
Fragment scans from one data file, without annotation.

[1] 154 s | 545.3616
545.3619(100%)
527.3533(8%)
360.3556(7%)
440.3217(4%)
265.0880(1%)
186.0173(1%)
368.3199(1%)
543.5492(1%)

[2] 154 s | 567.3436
567.3441(100%)
480.3144(4%)
287.0677(1%)

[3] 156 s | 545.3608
545.3618(100%)
527.3541(6%)
360.3535(5%)
440.3191(2%)
543.5857(1%)
543.5640(1%)
265.0848(1%)

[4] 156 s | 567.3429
567.3461(100%)
480.3176(1%)

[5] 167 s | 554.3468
554.3529(100%)

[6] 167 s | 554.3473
554.3549(100%)

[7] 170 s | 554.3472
554.3481(100%)

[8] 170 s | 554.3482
554.3478(100%)
274.0735(1%)
195.0027(1%)
552.5291(1%)

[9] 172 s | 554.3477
554.3498(100%)

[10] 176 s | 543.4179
543.4213(100%)
184.0734(2%)

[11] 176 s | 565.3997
565.4017(100%)
251.0846(1%)

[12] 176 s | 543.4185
543.4201(100%)
184.0737(5%)
263.1413(1%)
525.4092(1%)
229.1037(1%)

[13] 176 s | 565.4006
565.4041(100%)
251.0859(2%)
285.1245(1%)
506.3293(1%)

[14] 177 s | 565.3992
565.4026(100%)

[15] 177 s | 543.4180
543.4214(100%)
184.0733(3%)

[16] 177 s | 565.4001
565.4073(100%)

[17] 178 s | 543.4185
543.4201(100%)
184.0731(2%)

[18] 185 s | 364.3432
346.3380(100%)
272.2997(71%)
290.3099(42%)
345.3303(19%)
254.2875(16%)
271.2926(5%)

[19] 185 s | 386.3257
386.3309(100%)
363.3369(1%)

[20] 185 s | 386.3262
386.3310(100%)
363.3389(2%)

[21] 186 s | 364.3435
364.3479(100%)
346.3326(5%)
254.2851(3%)
272.2956(3%)
254.2820(3%)
290.3080(1%)
345.3253(1%)
252.0498(1%)

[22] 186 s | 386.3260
386.3318(100%)
363.3362(1%)

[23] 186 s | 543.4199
543.4153(100%)
184.0734(2%)
541.6678(1%)
541.6259(1%)
525.4144(1%)
263.1431(1%)
541.6422(1%)

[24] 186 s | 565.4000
565.4072(100%)

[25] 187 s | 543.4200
541.6378(100%)
541.6202(85%)
525.4156(74%)
541.6578(68%)
541.5831(65%)
184.0733(63%)
263.1442(57%)
541.6713(48%)

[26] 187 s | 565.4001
565.3920(100%)
206.0567(1%)
563.5396(1%)
563.5224(1%)
563.5585(1%)
506.3291(1%)
506.3201(1%)

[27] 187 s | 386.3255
386.3289(100%)

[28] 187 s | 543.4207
543.4189(100%)
263.1428(1%)
184.0738(1%)

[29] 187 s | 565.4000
565.3923(100%)
206.0574(2%)
506.3295(2%)
563.5659(1%)
563.5446(1%)
563.5286(1%)
533.3849(1%)

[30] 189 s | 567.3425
567.3469(100%)
480.3087(1%)

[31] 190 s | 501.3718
483.3694(100%)
360.3570(28%)
499.7328(21%)
499.7522(15%)
499.7196(12%)

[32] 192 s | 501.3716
501.3781(100%)
483.3617(1%)
360.3531(1%)

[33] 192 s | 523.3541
523.3537(100%)
480.3123(2%)
521.6409(1%)
462.3026(1%)

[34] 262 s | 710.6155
710.6170(100%)
193.1297(6%)
692.6051(1%)

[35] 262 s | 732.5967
732.5976(100%)

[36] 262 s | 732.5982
732.5945(100%)
540.4731(1%)
215.1118(1%)
664.4745(1%)

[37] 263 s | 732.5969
732.5975(100%)
732.5691(5%)

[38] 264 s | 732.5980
732.5981(100%)

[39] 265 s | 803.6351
803.6292(100%)
735.5029(2%)
215.1132(2%)
256.1383(1%)
564.3976(1%)

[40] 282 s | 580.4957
580.4921(100%)
578.5938(1%)
578.6132(1%)
578.5729(1%)

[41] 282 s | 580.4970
580.4927(100%)
325.2297(1%)
578.5827(1%)

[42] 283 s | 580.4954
580.4969(100%)
578.5937(1%)

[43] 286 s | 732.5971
732.6025(100%)

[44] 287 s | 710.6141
710.6224(100%)
708.3041(1%)
708.2780(1%)

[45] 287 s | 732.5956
732.5973(100%)

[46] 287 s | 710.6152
710.6251(100%)

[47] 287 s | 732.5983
732.5929(100%)
256.1384(1%)

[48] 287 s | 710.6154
710.6211(100%)
708.3010(1%)

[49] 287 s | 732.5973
256.1402(100%)
730.1866(44%)
215.1124(39%)
664.4735(32%)
730.2094(32%)
730.1669(31%)
730.1381(26%)
540.4807(25%)

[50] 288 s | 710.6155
710.6203(100%)
708.2865(1%)

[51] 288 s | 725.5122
540.5036(100%)
679.5108(4%)

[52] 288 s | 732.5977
256.1415(100%)
215.1126(26%)
664.4791(24%)
540.4789(18%)
730.2310(10%)
730.1997(10%)

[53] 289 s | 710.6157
710.6190(100%)
193.1303(1%)

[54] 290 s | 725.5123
725.5036(100%)
540.5053(20%)

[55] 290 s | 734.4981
734.4902(100%)
732.1397(1%)
732.0825(1%)
195.0043(1%)
732.1127(1%)

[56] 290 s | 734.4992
734.5026(100%)
195.0024(1%)
482.2509(1%)
526.3141(1%)

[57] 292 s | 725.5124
725.5093(100%)
540.5043(17%)
679.5078(1%)

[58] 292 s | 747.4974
747.4958(100%)

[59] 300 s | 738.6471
738.6509(100%)
184.0731(4%)

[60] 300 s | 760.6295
760.6283(100%)

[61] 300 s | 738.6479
738.6463(100%)
184.0735(8%)
720.6373(1%)

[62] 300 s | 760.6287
760.6310(100%)
577.5661(1%)
220.0708(1%)
701.5588(1%)

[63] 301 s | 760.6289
760.6207(100%)
568.5045(1%)

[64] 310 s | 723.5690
723.5748(100%)

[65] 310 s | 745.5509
745.5459(100%)
743.0967(1%)

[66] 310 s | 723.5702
723.5757(100%)
721.1971(1%)

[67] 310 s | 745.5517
745.5425(100%)
474.2908(1%)

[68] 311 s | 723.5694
723.5743(100%)
721.1876(1%)
721.2061(1%)

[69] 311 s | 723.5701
723.5627(100%)
184.0742(2%)
721.2069(1%)
721.1691(1%)
721.2272(1%)

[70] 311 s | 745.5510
745.5430(100%)
743.1139(1%)

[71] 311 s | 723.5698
723.5746(100%)

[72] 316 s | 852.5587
283.0193(100%)
849.7608(51%)

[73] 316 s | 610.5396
610.5439(100%)

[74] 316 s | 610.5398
610.5374(100%)
608.5377(1%)
